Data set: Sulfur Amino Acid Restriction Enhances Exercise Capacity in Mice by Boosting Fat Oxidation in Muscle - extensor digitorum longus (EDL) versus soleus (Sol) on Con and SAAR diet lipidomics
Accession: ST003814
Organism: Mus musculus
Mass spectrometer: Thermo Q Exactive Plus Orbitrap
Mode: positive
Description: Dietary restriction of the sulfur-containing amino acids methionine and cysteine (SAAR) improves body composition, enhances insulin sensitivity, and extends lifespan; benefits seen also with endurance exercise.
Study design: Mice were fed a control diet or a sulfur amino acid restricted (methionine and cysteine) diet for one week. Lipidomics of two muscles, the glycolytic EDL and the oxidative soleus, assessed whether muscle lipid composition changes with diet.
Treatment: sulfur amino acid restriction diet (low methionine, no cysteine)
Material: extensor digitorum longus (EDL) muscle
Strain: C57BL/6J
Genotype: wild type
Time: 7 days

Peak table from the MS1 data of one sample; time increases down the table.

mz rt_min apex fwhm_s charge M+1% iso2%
595.941 11.12 1.3e5 94 - - -
537.915 11.12 1.0e5 81 - - -
529.344 11.12 7.2e4 9 - - -
799.711 11.12 5.3e4 40 - - -
312.326 11.12 3.8e4 7 - - -
746.562 11.12 3.8e4 27 - - -
772.548 11.12 3.6e4 7 - - -
403.232 11.12 3.2e4 7 - - -
534.327 11.12 2.8e4 17 - - -
598.939 11.14 1.3e5 183 1 28 -
814.558 11.14 8.4e4 11 1 53 -
556.892 11.14 3.8e4 33 - - -
354.336 11.16 1.8e5 11 1 26 -
371.326 11.16 4.5e4 77 - - -
709.602 11.16 4.1e4 37 - - -
376.232 11.16 4.1e4 19 - - -
820.547 11.16 3.8e4 16 - - -
518.348 11.16 3.4e4 26 - - -
444.331 11.16 3.3e4 36 - - -
290.159 11.16 3.3e4 14 - - -
576.374 11.16 3.1e4 9 - - -
286.310 11.16 3.0e4 13 - - -
594.973 11.16 3.0e4 10 - - -
319.299 11.19 1.9e5 10 1 24 -
386.380 11.19 8.4e4 17 - - -
753.428 11.19 4.7e4 39 - - -
381.383 11.19 3.3e4 7 - - -
804.718 11.19 3.3e4 13 - - -
358.307 11.21 2.6e5 10 - - -
538.145 11.21 1.2e5 9 - - -
551.240 11.21 5.1e4 73 - - -
796.511 11.21 4.5e4 11 - - -
568.478 11.21 4.3e4 21 - - -
419.315 11.21 3.4e4 13 - - -
462.146 11.21 3.2e4 13 - - -
521.118 11.23 6.7e4 7 - - -
437.446 11.23 4.8e4 24 - - -
667.604 11.23 4.7e4 39 - - -
681.996 11.23 4.2e4 22 - - -
534.364 11.23 3.6e4 11 - - -
492.316 11.23 3.6e4 10 - - -
780.568 11.26 3.5e4 20 - - -
553.390 11.26 3.0e4 13 - - -
435.419 11.28 6.2e4 10 - - -
353.341 11.28 5.0e4 49 - - -
964.713 11.28 3.5e4 30 - - -
832.295 11.31 1.1e5 10 1 71 -
329.156 11.31 4.3e4 22 - - -
252.167 11.31 3.4e4 9 - - -
434.311 11.31 3.2e4 17 - - -
708.608 11.31 2.7e4 10 - - -
804.262 11.33 1.4e5 9 1 61 41
858.310 11.33 1.1e5 9 1 76 50
311.294 11.33 7.5e4 27 - - -
841.258 11.33 7.0e4 7 1 73 -
817.258 11.33 5.1e4 6 - - -
430.352 11.33 4.9e4 11 - - -
744.697 11.33 4.6e4 26 - - -
516.353 11.33 3.4e4 9 - - -
437.435 11.35 3.3e5 11 1 29 -
447.430 11.35 9.0e4 7 - - -
355.069 11.35 4.2e4 11 - - -
828.719 11.35 3.5e4 14 - - -
402.248 11.35 3.0e4 29 - - -
480.425 11.35 2.7e4 11 - - -
454.461 11.38 1.7e5 10 1 25 -
324.326 11.38 1.1e5 14 - - -
308.143 11.38 7.4e4 9 - - -
433.415 11.38 6.5e4 9 - - -
445.119 11.38 4.2e4 16 - - -
815.562 11.38 3.8e4 7 - - -
295.190 11.38 3.7e4 23 - - -
272.258 11.38 2.7e4 9 - - -
298.310 11.40 9.7e4 9 - - -
524.503 11.40 6.0e4 11 - - -
507.477 11.40 4.9e4 14 - - -
432.259 11.40 3.9e4 57 - - -
504.317 11.40 3.4e4 29 - - -
261.130 11.43 1.2e5 219 - - -
289.292 11.43 9.7e4 185 - - -
629.561 11.43 8.5e4 7 - - -
705.632 11.43 7.9e4 62 - - -
490.228 11.43 6.3e4 188 - - -
792.575 11.43 5.8e4 34 - - -
594.582 11.43 5.0e4 11 - - -
688.161 11.43 4.9e4 7 - - -
645.626 11.43 4.5e4 20 - - -
724.287 11.43 3.2e4 6 - - -
536.394 11.45 2.1e5 11 1 37 -
522.379 11.45 2.0e5 13 1 30 -
518.383 11.45 1.3e5 11 1 40 -
516.208 11.45 7.4e4 194 - - -
360.207 11.45 6.7e4 98 - - -
532.399 11.45 6.2e4 9 - - -
615.487 11.45 5.7e4 96 - - -
571.354 11.45 4.9e4 33 - - -
359.315 11.45 4.8e4 14 - - -
371.101 11.45 4.5e4 13 - - -
700.557 11.45 4.3e4 29 - - -
690.019 11.45 4.2e4 17 - - -
861.670 11.45 4.0e4 23 - - -
371.162 11.45 3.9e4 42 - - -
656.530 11.45 3.5e4 33 - - -
480.368 11.47 2.8e5 11 1 30 -
261.148 11.47 2.8e5 11 1 22 -
449.337 11.47 2.4e5 11 1 35 -
495.269 11.47 2.1e5 11 1 42 -
391.532 11.47 1.9e5 9 - - -
422.326 11.47 1.5e5 11 - - -
391.040 11.47 1.3e5 7 - - -
506.384 11.47 1.1e5 11 - - -
819.516 11.47 7.5e4 7 - - -
408.310 11.47 6.4e4 6 - - -
273.167 11.47 5.5e4 33 - - -
504.368 11.47 5.0e4 9 - - -
518.259 11.47 4.8e4 33 - - -
674.505 11.47 4.7e4 60 - - -
612.504 11.47 4.2e4 30 - - -
906.671 11.47 3.9e4 11 - - -
558.327 11.47 3.8e4 44 - - -
400.268 11.47 3.1e4 6 - - -
391.036 11.50 2.0e5 11 1 25 -
520.436 11.50 1.7e5 11 1 45 -
550.410 11.50 1.0e5 14 1 45 -
513.412 11.50 5.6e4 9 - - -
416.300 11.50 3.7e4 16 - - -
272.185 11.52 7.8e4 196 - - -
473.337 11.52 7.6e4 11 - - -
673.587 11.52 7.4e4 10 - - -
382.170 11.52 6.5e4 144 - - -
564.425 11.52 6.3e4 10 - - -
519.138 11.52 6.2e4 9 - - -
474.341 11.52 4.5e4 14 - - -
445.223 11.52 4.2e4 50 - - -
593.442 11.52 4.1e4 33 - - -
689.019 11.52 4.1e4 7 - - -
372.256 11.55 1.4e5 9 - - -
783.574 11.55 8.5e4 9 - - -
476.307 11.55 5.6e4 187 - - -
470.420 11.57 1.6e5 11 1 31 -
416.373 11.57 1.0e5 10 - - -
490.316 11.57 5.5e4 144 - - -
265.179 11.57 5.1e4 11 - - -
441.188 11.57 3.3e4 10 - - -
277.216 11.57 3.0e4 13 - - -
393.296 11.59 1.7e5 7 1 36 -
259.190 11.59 8.8e4 10 - - -
377.195 11.59 8.3e4 216 - - -
444.404 11.59 6.8e4 10 - - -
458.420 11.59 5.9e4 9 - - -
420.245 11.59 4.1e4 31 - - -
558.421 11.59 3.8e4 33 - - -
715.598 11.59 3.3e4 16 - - -
737.546 11.59 3.0e4 14 - - -
379.238 11.62 3.5e5 9 1 25 -
378.230 11.62 5.4e4 9 - - -
374.326 11.62 5.2e4 7 - - -
762.672 11.62 4.0e4 14 - - -
472.435 11.62 3.4e4 19 - - -
436.254 11.62 3.4e4 16 - - -
642.343 11.64 6.3e4 143 - - -
520.332 11.64 4.8e4 90 - - -
490.301 11.64 3.3e4 14 - - -
743.677 11.64 3.2e4 11 - - -
551.240 11.66 5.7e4 94 - - -
681.495 11.66 4.5e4 14 - - -
702.401 11.66 4.2e4 33 - - -
444.331 11.66 4.0e4 34 - - -
659.481 11.66 3.6e4 10 - - -
832.635 11.66 3.1e4 16 - - -
480.425 11.66 3.0e4 10 - - -
784.777 11.69 4.6e4 29 - - -
773.695 11.69 3.1e4 10 - - -
689.020 11.69 3.0e4 7 - - -
273.167 11.69 2.9e4 9 - - -
464.431 11.71 3.2e5 10 1 25 -
338.186 11.71 1.6e5 12 - - -
447.404 11.71 8.7e4 12 - - -
318.263 11.71 4.0e4 13 - - -
702.028 11.71 2.8e4 14 - - -
612.163 11.74 5.1e4 9 - - -
324.326 11.74 4.7e4 12 - - -
341.174 11.76 5.6e4 126 - - -
814.559 11.76 4.0e4 9 - - -
549.416 11.76 3.9e4 7 - - -
729.592 11.76 3.6e4 12 - - -
982.890 11.76 3.2e4 7 - - -
506.348 11.76 2.8e4 7 - - -
553.894 11.78 4.1e4 13 - - -
831.774 11.78 3.9e4 16 - - -
828.718 11.78 3.9e4 17 - - -
399.177 11.81 3.2e5 219 - - -
516.353 11.81 4.4e4 19 - - -
635.456 11.81 4.2e4 23 - - -
492.317 11.81 3.4e4 16 - - -
403.232 11.81 3.2e4 16 - - -
539.883 11.83 3.9e4 9 - - -
432.259 11.83 3.7e4 7 - - -
643.577 11.86 9.6e4 11 1 63 -
702.209 11.86 5.4e4 13 - - -
483.408 11.86 5.0e4 22 - - -
527.434 11.86 4.6e4 113 - - -
518.332 11.86 4.2e4 19 - - -
692.016 11.86 4.2e4 37 - - -
438.227 11.86 3.9e4 30 - - -
773.617 11.86 3.7e4 30 - - -
552.196 11.88 1.1e5 9 - - -
439.251 11.88 1.1e5 10 - - -
442.326 11.88 9.7e4 9 - - -
390.278 11.88 9.6e4 9 - - -
838.559 11.88 9.0e4 13 1 49 -
296.294 11.88 7.7e4 11 - - -
411.394 11.88 7.5e4 13 - - -
494.565 11.88 6.8e4 9 - - -
536.165 11.88 5.0e4 30 - - -
645.628 11.88 3.9e4 21 - - -
472.326 11.88 3.2e4 11 - - -
267.159 11.88 3.0e4 11 - - -
750.600 11.90 2.8e5 13 1 61 -
875.213 11.90 2.4e5 10 1 39 -
303.304 11.90 2.4e5 10 1 21 -
338.542 11.90 2.1e5 7 1 22 -
376.297 11.90 2.1e5 14 1 32 -
268.263 11.90 1.6e5 10 - - -
254.247 11.90 1.2e5 10 - - -
369.383 11.90 1.1e5 11 - - -
866.589 11.90 5.2e4 11 - - -
702.217 11.90 4.9e4 11 - - -
647.644 11.90 4.8e4 7 - - -
366.305 11.90 4.6e4 36 - - -
547.403 11.90 4.6e4 11 - - -
454.373 11.90 4.3e4 16 - - -
504.317 11.90 4.2e4 41 - - -
506.384 11.90 4.1e4 11 - - -
547.288 11.90 3.9e4 40 - - -
766.531 11.90 3.9e4 30 - - -
818.589 11.90 3.9e4 16 - - -
381.167 11.93 2.7e5 216 - - -
595.281 11.93 6.0e4 6 - - -
705.636 11.93 6.0e4 11 - - -
764.574 11.93 4.1e4 32 - - -
354.336 11.93 3.4e4 11 - - -
420.404 11.95 1.2e5 10 - - -
403.378 11.95 8.8e4 10 - - -
637.468 11.95 5.9e4 30 - - -
752.760 11.95 4.2e4 26 - - -
405.299 11.95 4.1e4 10 - - -
586.452 11.95 3.4e4 14 - - -
338.144 11.98 1.5e5 11 - - -
453.224 11.98 6.8e4 181 - - -
528.411 11.98 5.6e4 167 - - -
642.629 11.98 5.4e4 6 - - -
422.326 11.98 4.2e4 11 - - -
740.723 11.98 3.8e4 17 - - -
787.748 11.98 3.3e4 21 - - -
650.005 12.00 6.6e4 127 - - -
615.487 12.00 4.1e4 10 - - -
687.604 12.00 3.8e4 37 - - -
386.232 12.00 3.8e4 16 - - -
691.014 12.02 8.9e4 150 - - -
705.632 12.02 7.8e4 75 - - -
446.290 12.02 7.3e4 47 - - -
582.545 12.02 7.1e4 20 - - -
589.947 12.02 6.4e4 47 - - -
432.295 12.02 6.3e4 77 - - -
331.157 12.02 5.8e4 6 - - -
430.279 12.02 5.8e4 53 - - -
364.159 12.02 4.8e4 80 - - -
267.195 12.02 4.8e4 25 - - -
434.274 12.02 4.7e4 123 - - -
406.280 12.02 4.4e4 7 - - -
281.247 12.02 4.2e4 41 - - -
460.363 12.05 3.4e5 11 1 25 -
906.313 12.05 8.6e4 7 1 68 -
762.557 12.05 6.4e4 88 - - -
792.709 12.05 6.1e4 78 - - -
560.394 12.05 6.1e4 25 - - -
423.177 12.05 5.9e4 47 - - -
488.322 12.05 5.8e4 133 - - -
657.994 12.05 5.5e4 147 - - -
770.734 12.05 5.3e4 20 - - -
506.347 12.05 5.0e4 13 - - -
506.332 12.05 4.9e4 41 - - -
444.295 12.05 4.9e4 120 - - -
476.285 12.05 4.6e4 30 - - -
253.104 12.05 4.3e4 28 - - -
400.269 12.05 4.2e4 23 - - -
841.779 12.05 4.1e4 8 - - -
821.743 12.05 4.0e4 10 - - -
309.130 12.05 4.0e4 11 - - -
416.300 12.05 3.9e4 18 - - -
420.295 12.05 3.5e4 13 - - -
798.588 12.05 3.5e4 13 - - -
932.329 12.07 1.4e5 8 1 81 57
612.163 12.07 1.4e5 10 1 60 -
329.242 12.07 1.3e5 8 - - -
763.703 12.07 1.2e5 93 1 45 -
471.214 12.07 1.2e5 148 - - -
500.337 12.07 1.0e5 17 - - -
878.282 12.07 9.2e4 10 1 75 65
293.208 12.07 8.0e4 21 - - -
916.278 12.07 7.4e4 6 - - -
891.277 12.07 6.8e4 7 1 75 -
266.172 12.07 6.6e4 34 - - -
371.326 12.07 5.8e4 73 - - -
462.306 12.07 5.8e4 67 - - -
332.292 12.07 5.7e4 34 - - -
295.115 12.07 5.7e4 68 - - -
792.736 12.07 5.4e4 41 - - -
542.441 12.07 5.4e4 8 - - -
460.326 12.07 4.9e4 116 - - -
964.713 12.07 4.8e4 71 - - -
534.363 12.07 4.6e4 8 - - -
402.284 12.07 4.4e4 64 - - -
418.243 12.07 4.4e4 50 - - -
478.301 12.07 4.3e4 18 - - -
297.130 12.07 4.3e4 11 - - -
446.274 12.07 4.2e4 36 - - -
311.146 12.07 4.2e4 13 - - -
414.321 12.07 4.0e4 10 - - -
407.313 12.07 4.0e4 14 - - -
285.130 12.07 3.5e4 13 - - -
340.259 12.07 3.5e4 36 - - -
798.691 12.09 3.4e5 74 - - -
590.195 12.09 1.8e5 10 - - -
915.277 12.09 7.9e4 7 - - -
822.186 12.09 7.4e4 10 - - -
474.306 12.09 6.9e4 54 - - -
341.156 12.09 6.7e4 120 - - -
502.337 12.09 6.6e4 84 - - -
787.704 12.09 6.2e4 71 - - -
532.348 12.09 5.5e4 123 - - -
458.311 12.09 5.5e4 70 - - -
835.732 12.09 5.2e4 18 - - -
394.177 12.09 5.1e4 153 - - -
321.239 12.09 5.0e4 46 - - -
416.264 12.09 5.0e4 48 - - -
460.290 12.09 4.8e4 67 - - -
615.454 12.09 4.7e4 14 - - -
602.354 12.09 4.7e4 126 - - -
339.141 12.09 4.6e4 91 - - -
690.019 12.09 4.5e4 56 - - -
283.115 12.09 4.4e4 16 - - -
329.157 12.09 4.1e4 23 - - -
323.146 12.09 4.1e4 23 - - -
576.374 12.09 3.8e4 17 - - -
746.561 12.09 3.5e4 27 - - -
386.272 12.12 1.4e5 11 - - -
533.884 12.12 1.4e5 17 - - -
418.279 12.12 8.3e4 90 - - -
824.543 12.12 8.2e4 17 - - -
593.905 12.12 6.4e4 11 - - -
727.711 12.12 5.3e4 28 - - -
446.311 12.12 4.9e4 94 - - -
862.751 12.12 4.8e4 60 - - -
889.779 12.12 4.6e4 8 - - -
353.157 12.12 4.4e4 8 - - -
831.774 12.12 3.9e4 17 - - -
702.212 12.14 6.4e4 66 - - -
442.425 12.14 5.7e4 33 - - -
780.568 12.14 5.5e4 76 - - -
430.243 12.14 4.2e4 10 - - -
295.227 12.14 3.8e4 9 - - -
520.348 12.14 3.7e4 14 - - -
430.258 12.16 4.9e4 88 - - -
703.508 12.16 4.7e4 18 - - -
376.232 12.16 4.0e4 63 - - -
689.982 12.19 5.5e4 145 - - -
269.247 12.19 3.7e4 11 - - -
738.745 12.21 2.5e5 13 1 55 -
695.678 12.21 1.0e5 11 1 40 -
660.609 12.21 9.5e4 6 - - -
359.351 12.21 9.4e4 10 - - -
619.613 12.21 6.4e4 11 - - -
734.696 12.21 6.0e4 11 - - -
772.291 12.21 5.1e4 6 - - -
808.511 12.21 4.7e4 7 - - -
414.321 12.21 3.8e4 10 - - -
744.581 12.21 3.3e4 7 - - -
736.728 12.23 3.2e5 11 1 51 -
756.745 12.23 1.0e5 28 - - -
623.386 12.23 6.6e4 9 - - -
644.495 12.23 4.6e4 51 - - -
719.677 12.26 5.8e4 9 - - -
764.544 12.26 5.6e4 7 - - -
305.157 12.26 4.4e4 9 - - -
685.565 12.26 4.2e4 17 - - -
828.718 12.26 3.4e4 10 - - -
784.778 12.28 5.3e4 13 - - -
948.719 12.28 4.4e4 39 - - -
305.247 12.28 4.3e4 16 - - -
357.318 12.28 4.2e4 11 - - -
593.442 12.28 3.7e4 11 - - -
753.661 12.30 3.4e5 13 1 56 15
716.666 12.30 3.1e5 13 1 45 -
678.506 12.30 2.6e5 10 1 40 -
802.702 12.30 2.0e5 14 1 58 -
772.693 12.30 1.4e5 49 1 60 -
788.686 12.30 1.2e5 9 1 58 -
767.676 12.30 1.2e5 11 1 49 -
